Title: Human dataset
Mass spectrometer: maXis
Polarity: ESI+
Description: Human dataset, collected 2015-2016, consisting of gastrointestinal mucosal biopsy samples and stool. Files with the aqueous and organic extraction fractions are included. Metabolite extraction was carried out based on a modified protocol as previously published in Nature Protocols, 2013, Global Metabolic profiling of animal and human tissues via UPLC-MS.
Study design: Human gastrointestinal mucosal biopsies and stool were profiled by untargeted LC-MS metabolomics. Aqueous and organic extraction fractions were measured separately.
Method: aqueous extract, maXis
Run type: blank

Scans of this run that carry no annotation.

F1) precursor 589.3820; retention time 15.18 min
> 117.086  0.11
> 133.081  0.08
> 174.064  0.09
> 177.101  0.07
> 181.131  0.05
> 183.054  0.05
> 193.003  0.05
> 196.062  0.05
> 197.225  0.05
> 206.064  0.05
> 207.019  0.05
> 229.208  0.06
> 249.060  0.06
> 252.131  0.05
> 275.154  0.05
> 293.076  0.06
> 303.676  0.05
> 317.175  0.05
> 419.200  0.08
> 420.186  0.06
> 430.760  0.05
> 496.311  0.06
> 561.260  0.05
> 565.317  0.05
> 587.435  0.06
> 587.511  0.07
> 589.382  1.00

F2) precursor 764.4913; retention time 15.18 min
> 102.064  0.07
> 103.071  0.07
> 117.085  0.09
> 133.084  0.12
> 166.083  0.06
> 175.126  0.06
> 177.103  0.12
> 196.079  0.04
> 199.196  0.04
> 205.136  0.06
> 213.096  0.05
> 243.223  0.05
> 260.225  0.04
> 271.706  0.04
> 272.183  0.04
> 279.195  0.04
> 315.280  0.05
> 316.896  0.04
> 323.222  0.05
> 359.189  0.04
> 445.252  0.05
> 487.336  0.04
> 716.821  0.04
> 717.662  0.05
> 740.147  0.05
> 761.542  0.06
> 762.527  0.10
> 764.492  1.00

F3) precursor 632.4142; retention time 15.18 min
> 132.075  0.06
> 133.078  0.06
> 141.155  0.10
> 161.043  0.08
> 199.200  0.08
> 203.079  0.06
> 215.193  0.09
> 217.113  0.06
> 219.149  0.06
> 221.129  0.07
> 228.162  0.06
> 234.030  0.06
> 353.728  0.07
> 367.265  0.06
> 398.705  0.07
> 417.883  0.07
> 445.273  0.07
> 561.020  0.06
> 563.366  0.07
> 629.069  0.10
> 629.459  0.08
> 629.721  0.07
> 632.416  1.00

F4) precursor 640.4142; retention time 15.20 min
> 113.072  0.04
> 117.087  0.06
> 130.974  0.04
> 133.079  0.05
> 140.022  0.04
> 141.158  0.07
> 175.120  0.04
> 177.104  0.07
> 185.044  0.05
> 199.206  0.07
> 226.089  0.04
> 257.236  0.05
> 265.164  0.07
> 283.252  0.07
> 346.173  0.05
> 364.137  0.04
> 387.222  0.05
> 460.269  0.04
> 533.297  0.04
> 547.327  0.04
> 605.866  0.05
> 638.156  0.05
> 638.489  0.05
> 638.604  0.04
> 638.741  0.06
> 640.416  1.00

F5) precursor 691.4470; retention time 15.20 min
> 112.066  0.04
> 117.084  0.04
> 134.083  0.05
> 141.155  0.06
> 147.097  0.05
> 163.000  0.04
> 177.103  0.08
> 188.095  0.04
> 191.115  0.06
> 215.190  0.04
> 221.151  0.05
> 257.175  0.06
> 258.237  0.04
> 275.715  0.04
> 302.260  0.05
> 305.143  0.04
> 345.167  0.04
> 387.218  0.05
> 425.233  0.04
> 470.921  0.04
> 475.255  0.04
> 488.338  0.04
> 633.404  0.04
> 688.083  0.13
> 688.423  0.19
> 688.751  0.13
> 689.426  0.04
> 691.447  1.00

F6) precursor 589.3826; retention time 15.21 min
> 133.080  0.21
> 144.100  0.06
> 153.039  0.08
> 160.047  0.06
> 161.045  0.06
> 162.042  0.07
> 188.066  0.06
> 199.083  0.11
> 199.194  0.06
> 202.083  0.07
> 247.038  0.08
> 251.835  0.06
> 307.083  0.08
> 316.206  0.06
> 323.222  0.06
> 340.684  0.06
> 343.198  0.06
> 392.199  0.09
> 399.305  0.06
> 475.782  0.07
> 503.299  0.07
> 566.670  0.06
> 580.336  0.09
> 586.362  0.10
> 587.384  0.09
> 587.431  0.07
> 587.513  0.08
> 589.385  1.00

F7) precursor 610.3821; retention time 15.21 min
> 103.071  0.18
> 117.088  0.18
> 133.081  0.26
> 147.060  0.17
> 164.840  0.16
> 177.099  0.19
> 199.082  0.15
> 221.075  0.31
> 222.079  0.14
> 239.085  0.17
> 266.981  0.17
> 281.040  0.24
> 284.995  0.19
> 298.049  0.14
> 299.049  0.19
> 300.049  0.15
> 301.052  0.19
> 355.056  0.38
> 356.056  0.23
> 357.045  0.20
> 415.020  0.27
> 453.325  0.15
> 489.045  0.18
> 530.345  0.14
> 590.518  0.14
> 608.373  0.16
> 610.391  1.00

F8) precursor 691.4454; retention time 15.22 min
> 117.085  0.06
> 133.078  0.13
> 150.085  0.05
> 151.072  0.05
> 154.071  0.05
> 177.106  0.16
> 191.118  0.05
> 202.083  0.05
> 215.189  0.06
> 233.160  0.06
> 235.165  0.05
> 280.181  0.05
> 297.184  0.05
> 323.182  0.07
> 375.184  0.06
> 389.200  0.06
> 433.219  0.05
> 450.683  0.05
> 478.347  0.06
> 563.357  0.05
> 568.350  0.06
> 667.419  0.05
> 688.077  0.05
> 688.112  0.06
> 688.429  0.19
> 688.754  0.13
> 689.473  0.05
> 691.445  1.00

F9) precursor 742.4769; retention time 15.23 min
> 111.068  0.07
> 117.093  0.06
> 133.078  0.08
> 161.104  0.06
> 168.103  0.06
> 177.102  0.06
> 184.061  0.06
> 199.082  0.06
> 211.111  0.06
> 219.166  0.06
> 228.161  0.06
> 229.202  0.07
> 249.050  0.08
> 271.202  0.06
> 272.027  0.06
> 347.152  0.06
> 352.010  0.07
> 423.168  0.06
> 430.260  0.06
> 433.211  0.06
> 473.151  0.06
> 505.300  0.06
> 544.360  0.06
> 737.462  0.07
> 739.576  0.07
> 740.479  0.07
> 740.797  0.07
> 742.481  1.00

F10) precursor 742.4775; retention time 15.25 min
> 133.080  0.08
> 142.158  0.08
> 144.071  0.05
> 158.957  0.05
> 161.039  0.06
> 163.922  0.05
> 171.164  0.06
> 191.014  0.05
> 199.088  0.08
> 199.199  0.07
> 243.104  0.05
> 243.219  0.10
> 257.177  0.08
> 265.814  0.05
> 279.696  0.05
> 317.182  0.06
> 360.161  0.05
> 389.232  0.06
> 404.708  0.05
> 492.232  0.05
> 505.761  0.05
> 547.321  0.06
> 606.368  0.05
> 716.483  0.05
> 716.779  0.05
> 722.447  0.06
> 740.489  0.07
> 742.478  1.00

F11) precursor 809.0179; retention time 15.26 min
> 141.158  0.17
> 142.163  0.14
> 157.083  0.12
> 188.095  0.14
> 191.118  0.16
> 199.080  0.15
> 199.199  0.14
> 215.195  0.16
> 217.111  0.14
> 232.109  0.12
> 246.204  0.13
> 257.233  0.21
> 265.150  0.15
> 287.128  0.13
> 315.264  0.14
> 331.190  0.18
> 339.715  0.13
> 373.208  0.13
> 374.207  0.15
> 435.686  0.14
> 548.123  0.13
> 623.341  0.15
> 713.986  0.14
> 741.488  0.12
> 742.527  0.14
> 805.560  0.22
> 807.027  0.12
> 809.019  1.00

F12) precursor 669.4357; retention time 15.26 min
> 133.080  0.16
> 141.155  0.09
> 147.096  0.08
> 152.037  0.06
> 176.133  0.07
> 196.109  0.07
> 199.083  0.10
> 209.097  0.07
> 211.781  0.07
> 223.136  0.07
> 229.207  0.08
> 257.233  0.08
> 331.147  0.07
> 331.191  0.07
> 373.193  0.10
> 373.277  0.07
> 389.244  0.07
> 477.969  0.08
> 539.981  0.11
> 589.401  0.08
> 621.706  0.09
> 622.001  0.69
> 623.004  0.12
> 623.169  0.07
> 623.992  0.07
> 655.362  0.07
> 667.416  0.11
> 669.435  1.00

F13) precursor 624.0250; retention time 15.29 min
> 331.949  0.02
> 393.963  0.04
> 413.971  0.02
> 455.980  0.03
> 475.986  0.03
> 477.981  0.05
> 539.998  0.14
> 558.009  0.06
> 622.020  1.00

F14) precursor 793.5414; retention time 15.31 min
> 77.993  0.11
> 109.101  0.12
> 157.164  0.16
> 166.086  0.12
> 175.052  0.10
> 199.093  0.16
> 207.126  0.10
> 216.116  0.11
> 221.159  0.13
> 228.172  0.10
> 235.171  0.11
> 259.227  0.12
> 291.830  0.12
> 293.224  0.10
> 315.737  0.10
> 323.231  0.10
> 348.887  0.10
> 362.718  0.11
> 428.258  0.12
> 476.745  0.10
> 509.978  0.10
> 520.214  0.14
> 553.322  0.12
> 559.455  0.12
> 669.122  0.11
> 726.636  0.13
> 791.569  0.12
> 793.541  1.00

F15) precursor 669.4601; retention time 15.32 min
> 167.051  0.09
> 173.098  0.08
> 187.122  0.08
> 188.029  0.09
> 219.030  0.10
> 225.837  0.08
> 246.142  0.08
> 293.213  0.09
> 371.734  0.08
> 405.904  0.09
> 411.307  0.08
> 413.719  0.08
> 445.307  0.11
> 489.780  0.09
> 527.270  0.08
> 540.005  0.20
> 556.333  0.08
> 614.890  0.08
> 622.026  1.00
> 622.114  0.12
> 623.030  0.28
> 624.014  0.10
> 643.029  0.08
> 644.088  0.14
> 657.318  0.09
> 667.513  0.08
> 667.782  0.09
> 669.461  0.94

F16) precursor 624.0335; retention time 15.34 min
> 331.952  0.02
> 393.969  0.03
> 413.975  0.03
> 455.988  0.03
> 475.993  0.03
> 477.986  0.06
> 540.005  0.14
> 541.007  0.02
> 558.018  0.04
> 622.029  1.00

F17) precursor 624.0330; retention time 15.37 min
> 393.968  0.03
> 413.975  0.03
> 415.971  0.02
> 455.986  0.02
> 475.992  0.03
> 477.988  0.06
> 540.004  0.13
> 558.016  0.05
> 622.029  1.00
> 624.034  0.02

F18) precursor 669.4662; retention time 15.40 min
> 103.078  0.08
> 117.089  0.08
> 133.086  0.18
> 133.107  0.09
> 141.163  0.11
> 144.070  0.08
> 146.093  0.09
> 159.057  0.08
> 160.114  0.08
> 181.072  0.08
> 201.787  0.08
> 211.800  0.11
> 243.180  0.08
> 243.230  0.13
> 264.197  0.09
> 271.934  0.09
> 305.100  0.11
> 311.293  0.12
> 311.329  0.09
> 343.257  0.09
> 432.244  0.08
> 475.373  0.09
> 558.018  0.16
> 622.026  1.00
> 623.027  0.18
> 624.021  0.14
> 658.443  0.08
> 669.463  0.45

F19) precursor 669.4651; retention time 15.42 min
> 111.044  0.11
> 117.092  0.11
> 124.087  0.13
> 135.089  0.10
> 137.106  0.09
> 146.098  0.09
> 168.006  0.11
> 191.945  0.10
> 218.042  0.11
> 219.983  0.10
> 243.128  0.11
> 257.190  0.16
> 260.162  0.10
> 315.295  0.12
> 323.233  0.10
> 323.726  0.10
> 336.793  0.11
> 403.224  0.12
> 415.982  0.09
> 448.739  0.12
> 456.996  0.10
> 477.989  0.12
> 540.004  0.23
> 622.032  1.00
> 623.034  0.28
> 624.026  0.18
> 667.446  0.14
> 669.468  0.41

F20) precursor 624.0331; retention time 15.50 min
> 331.953  0.02
> 393.970  0.03
> 415.973  0.02
> 455.986  0.03
> 475.992  0.03
> 477.987  0.05
> 540.005  0.11
> 558.015  0.04
> 622.029  1.00
> 624.032  0.03

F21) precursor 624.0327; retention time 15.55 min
> 393.969  0.03
> 455.987  0.03
> 475.992  0.03
> 477.988  0.05
> 540.004  0.14
> 558.015  0.05
> 622.029  1.00
> 624.032  0.02

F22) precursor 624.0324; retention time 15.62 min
> 331.954  0.02
> 393.969  0.04
> 413.976  0.02
> 455.986  0.03
> 475.992  0.03
> 477.989  0.06
> 540.004  0.12
> 541.006  0.02
> 558.014  0.05
> 622.029  1.00
> 624.032  0.03

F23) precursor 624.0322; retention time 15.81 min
> 331.954  0.02
> 393.969  0.04
> 413.975  0.02
> 415.971  0.02
> 455.986  0.03
> 475.992  0.03
> 477.988  0.06
> 540.005  0.13
> 558.015  0.05
> 622.029  1.00
> 624.032  0.02

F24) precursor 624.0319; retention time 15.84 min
> 331.952  0.02
> 393.968  0.04
> 413.977  0.02
> 415.970  0.02
> 455.986  0.03
> 475.992  0.03
> 477.987  0.05
> 540.004  0.12
> 541.007  0.02
> 558.015  0.04
> 622.028  1.00
> 624.033  0.02

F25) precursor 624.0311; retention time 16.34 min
> 393.968  0.03
> 455.985  0.03
> 475.992  0.03
> 477.987  0.05
> 540.004  0.13
> 558.015  0.04
> 622.028  1.00
> 624.031  0.02

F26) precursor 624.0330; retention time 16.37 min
> 331.952  0.02
> 393.969  0.03
> 455.985  0.03
> 475.991  0.03
> 477.988  0.05
> 540.005  0.13
> 558.014  0.04
> 622.029  1.00

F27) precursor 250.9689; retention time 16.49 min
> 58.052  0.11
> 75.901  0.12
> 90.024  0.10
> 104.952  0.14
> 115.959  1.00
> 117.960  0.11
> 133.968  0.17
> 134.943  0.14
> 144.892  0.11
> 149.908  0.16
> 154.955  0.13
> 167.917  0.21
> 168.932  0.10
> 170.960  0.22
> 177.873  0.11
> 177.908  0.10
> 177.984  0.14
> 181.944  0.12
> 184.992  0.11
> 185.925  0.30
> 186.862  0.11
> 191.057  0.12
> 193.930  0.10
> 200.977  0.11
> 201.871  0.10
> 203.936  0.20
> 205.883  0.10
> 212.917  0.12

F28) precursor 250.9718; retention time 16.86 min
> 104.103  0.06
> 112.952  0.06
> 113.964  0.13
> 114.970  0.06
> 115.959  1.00
> 116.961  0.10
> 119.963  0.07
> 120.002  0.06
> 132.003  0.07
> 133.969  0.21
> 134.971  0.07
> 138.899  0.09
> 149.904  0.11
> 166.944  0.06
> 167.913  0.14
> 169.913  0.06
> 186.868  0.07
> 188.027  0.07
> 190.867  0.07
> 197.945  0.07
> 198.926  0.09
> 203.939  0.07
> 206.916  0.06
> 208.908  0.06
> 209.935  0.06
> 209.984  0.07
> 221.927  0.06
> 225.928  0.06

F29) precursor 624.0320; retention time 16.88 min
> 331.952  0.02
> 393.970  0.03
> 413.974  0.03
> 415.972  0.02
> 455.986  0.03
> 475.991  0.03
> 477.988  0.05
> 540.004  0.11
> 558.014  0.04
> 622.029  1.00
> 624.032  0.02

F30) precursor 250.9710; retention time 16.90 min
> 57.973  0.06
> 113.942  0.06
> 115.958  1.00
> 124.082  0.07
> 126.872  0.05
> 132.983  0.06
> 133.969  0.22
> 133.995  0.06
> 160.917  0.07
> 161.960  0.07
> 167.917  0.10
> 169.910  0.06
> 180.906  0.06
> 180.924  0.08
> 182.876  0.05
> 184.946  0.06
> 185.964  0.08
> 197.842  0.07
> 202.974  0.05
> 205.959  0.07
> 207.986  0.05
> 208.935  0.05
> 211.892  0.06
> 226.954  0.05
> 228.955  0.05
> 231.023  0.06
> 243.931  0.08
> 245.778  0.05
